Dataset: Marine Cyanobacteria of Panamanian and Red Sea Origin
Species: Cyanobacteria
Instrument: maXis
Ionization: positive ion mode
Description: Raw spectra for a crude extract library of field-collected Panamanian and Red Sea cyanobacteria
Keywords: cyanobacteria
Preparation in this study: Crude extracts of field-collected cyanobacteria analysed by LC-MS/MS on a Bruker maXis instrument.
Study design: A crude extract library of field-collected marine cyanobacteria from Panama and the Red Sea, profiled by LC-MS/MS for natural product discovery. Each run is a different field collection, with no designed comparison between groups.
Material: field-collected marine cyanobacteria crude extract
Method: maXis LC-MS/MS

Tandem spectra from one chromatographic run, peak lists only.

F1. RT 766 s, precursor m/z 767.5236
[463.300 / 192 | 543.265 / 366 | 544.279 / 115 | 655.397 / 295 | 656.401 / 145 | 763.527 / 106 | 764.597 / 165 | 764.635 / 306 | 765.512 / 99 | 767.519 / 999]

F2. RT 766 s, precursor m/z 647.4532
[190.122 / 66 | 193.049 / 57 | 211.059 / 64 | 229.067 / 69 | 304.156 / 52 | 423.197 / 74 | 535.324 / 164 | 536.330 / 43 | 645.485 / 50 | 647.450 / 999]

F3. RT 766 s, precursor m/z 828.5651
[260.165 / 70 | 306.171 / 62 | 328.159 / 63 | 334.168 / 116 | 374.157 / 98 | 719.469 / 119 | 768.540 / 119 | 769.542 / 86 | 770.554 / 111 | 828.559 / 999]

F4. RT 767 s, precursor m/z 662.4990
[253.155 / 76 | 337.160 / 125 | 403.201 / 106 | 420.303 / 98 | 421.314 / 163 | 448.302 / 76 | 550.368 / 163 | 659.424 / 79 | 659.512 / 137 | 662.495 / 999]

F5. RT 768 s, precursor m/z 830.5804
[249.111 / 88 | 295.117 / 138 | 316.153 / 81 | 334.167 / 226 | 374.158 / 112 | 719.464 / 88 | 768.539 / 147 | 770.548 / 156 | 828.558 / 719 | 830.573 / 999]

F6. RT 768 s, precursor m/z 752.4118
[495.290 / 124 | 693.351 / 77 | 695.353 / 56 | 709.380 / 999 | 710.382 / 619 | 711.378 / 645 | 712.383 / 211 | 713.384 / 52 | 749.519 / 287 | 750.523 / 98]

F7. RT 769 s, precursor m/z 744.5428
[122.097 / 147 | 311.259 / 129 | 495.291 / 202 | 632.416 / 202 | 633.415 / 136 | 709.381 / 567 | 741.591 / 150 | 742.521 / 230 | 742.608 / 114 | 744.537 / 999]

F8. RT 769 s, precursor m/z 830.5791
[249.108 / 68 | 277.107 / 69 | 288.158 / 99 | 295.118 / 144 | 334.164 / 175 | 768.533 / 72 | 770.561 / 119 | 771.557 / 99 | 828.562 / 478 | 830.575 / 999]

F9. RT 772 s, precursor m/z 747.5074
[205.086 / 106 | 251.092 / 463 | 269.101 / 123 | 495.292 / 208 | 575.355 / 129 | 687.479 / 129 | 709.378 / 178 | 744.536 / 117 | 745.541 / 95 | 747.501 / 999]

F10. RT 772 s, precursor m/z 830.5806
[277.107 / 107 | 288.159 / 98 | 295.117 / 91 | 334.163 / 163 | 352.173 / 86 | 598.413 / 69 | 770.552 / 148 | 771.551 / 97 | 828.556 / 233 | 830.575 / 999]

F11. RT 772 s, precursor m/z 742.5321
[205.087 / 259 | 233.081 / 157 | 251.091 / 999 | 252.093 / 137 | 269.102 / 207 | 311.256 / 253 | 463.230 / 152 | 575.350 / 182 | 630.398 / 197 | 687.487 / 188]

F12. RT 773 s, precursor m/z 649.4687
[195.064 / 133 | 213.076 / 254 | 305.169 / 75 | 477.316 / 125 | 535.327 / 200 | 537.340 / 71 | 589.440 / 111 | 646.439 / 216 | 647.448 / 848 | 649.465 / 999]

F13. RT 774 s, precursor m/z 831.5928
[277.106 / 147 | 295.118 / 151 | 306.169 / 75 | 334.167 / 190 | 718.443 / 54 | 719.465 / 83 | 770.551 / 126 | 828.553 / 155 | 829.577 / 112 | 831.591 / 999]

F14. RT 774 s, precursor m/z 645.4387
[195.065 / 130 | 213.076 / 387 | 423.198 / 211 | 473.362 / 142 | 477.317 / 163 | 535.324 / 268 | 537.339 / 142 | 559.395 / 122 | 589.442 / 134 | 645.433 / 999]

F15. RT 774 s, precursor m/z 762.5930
[137.105 / 109 | 372.270 / 126 | 418.255 / 107 | 493.348 / 114 | 650.467 / 147 | 651.467 / 133 | 759.584 / 209 | 760.529 / 247 | 760.589 / 203 | 762.591 / 999]

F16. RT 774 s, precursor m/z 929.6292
[326.177 / 171 | 344.185 / 192 | 372.183 / 216 | 390.192 / 212 | 756.465 / 189 | 868.586 / 243 | 869.604 / 160 | 926.670 / 424 | 927.667 / 225 | 929.618 / 999]

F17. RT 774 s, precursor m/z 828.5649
[277.106 / 320 | 295.116 / 324 | 334.161 / 551 | 352.174 / 298 | 477.321 / 351 | 719.467 / 600 | 770.555 / 729 | 825.594 / 665 | 826.598 / 545 | 828.557 / 999]

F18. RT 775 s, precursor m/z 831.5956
[277.111 / 78 | 295.119 / 149 | 334.168 / 114 | 486.286 / 65 | 607.342 / 61 | 719.466 / 115 | 770.558 / 77 | 828.552 / 113 | 829.582 / 60 | 831.593 / 999]

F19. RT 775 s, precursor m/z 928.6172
[326.173 / 65 | 344.184 / 61 | 372.180 / 125 | 390.191 / 114 | 391.195 / 45 | 868.591 / 150 | 869.598 / 73 | 870.614 / 46 | 926.672 / 205 | 928.613 / 999]

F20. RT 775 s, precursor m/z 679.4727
[375.250 / 300 | 376.251 / 59 | 455.218 / 822 | 456.221 / 190 | 567.345 / 201 | 568.355 / 112 | 676.513 / 123 | 677.449 / 78 | 677.497 / 76 | 679.466 / 999]

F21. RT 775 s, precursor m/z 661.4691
[205.087 / 74 | 251.090 / 160 | 269.101 / 95 | 408.232 / 93 | 489.343 / 73 | 549.335 / 154 | 600.508 / 84 | 658.547 / 97 | 659.495 / 204 | 661.468 / 999]

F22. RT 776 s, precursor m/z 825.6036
[317.225 / 123 | 334.164 / 179 | 346.177 / 133 | 477.319 / 331 | 478.322 / 164 | 486.353 / 111 | 657.368 / 105 | 662.462 / 111 | 823.541 / 166 | 825.596 / 999]

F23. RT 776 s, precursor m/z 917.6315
[247.092 / 208 | 293.101 / 230 | 311.112 / 315 | 333.105 / 238 | 433.240 / 287 | 554.333 / 216 | 914.577 / 241 | 914.641 / 312 | 915.624 / 473 | 917.629 / 999]

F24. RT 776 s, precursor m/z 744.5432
[205.086 / 187 | 223.096 / 162 | 233.080 / 332 | 251.092 / 999 | 269.103 / 822 | 575.356 / 214 | 684.514 / 211 | 687.481 / 253 | 742.523 / 185 | 744.539 / 803]

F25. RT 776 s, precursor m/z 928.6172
[326.178 / 58 | 344.186 / 57 | 372.180 / 79 | 390.188 / 115 | 808.569 / 67 | 868.593 / 121 | 869.590 / 77 | 869.637 / 67 | 926.670 / 134 | 928.613 / 999]

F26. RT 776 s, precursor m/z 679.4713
[355.068 / 63 | 375.251 / 319 | 429.091 / 94 | 455.216 / 577 | 456.216 / 116 | 567.342 / 236 | 676.515 / 78 | 677.459 / 67 | 677.582 / 64 | 679.466 / 999]

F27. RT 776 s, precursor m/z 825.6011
[255.228 / 175 | 317.219 / 159 | 334.164 / 249 | 389.206 / 158 | 477.320 / 587 | 478.317 / 160 | 486.356 / 184 | 719.476 / 315 | 768.538 / 153 | 825.593 / 999]

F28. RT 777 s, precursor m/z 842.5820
[122.095 / 98 | 282.152 / 84 | 300.161 / 83 | 318.172 / 116 | 328.153 / 136 | 346.167 / 151 | 670.432 / 134 | 782.554 / 111 | 839.546 / 92 | 842.576 / 999]

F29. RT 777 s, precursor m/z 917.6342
[305.100 / 415 | 321.135 / 272 | 378.191 / 245 | 749.523 / 292 | 855.592 / 255 | 913.632 / 340 | 914.578 / 421 | 914.623 / 292 | 915.611 / 415 | 917.634 / 999]

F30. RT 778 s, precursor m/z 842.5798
[282.145 / 78 | 300.160 / 73 | 318.170 / 105 | 328.154 / 80 | 346.165 / 211 | 347.167 / 80 | 364.176 / 76 | 782.553 / 150 | 783.551 / 79 | 842.576 / 999]
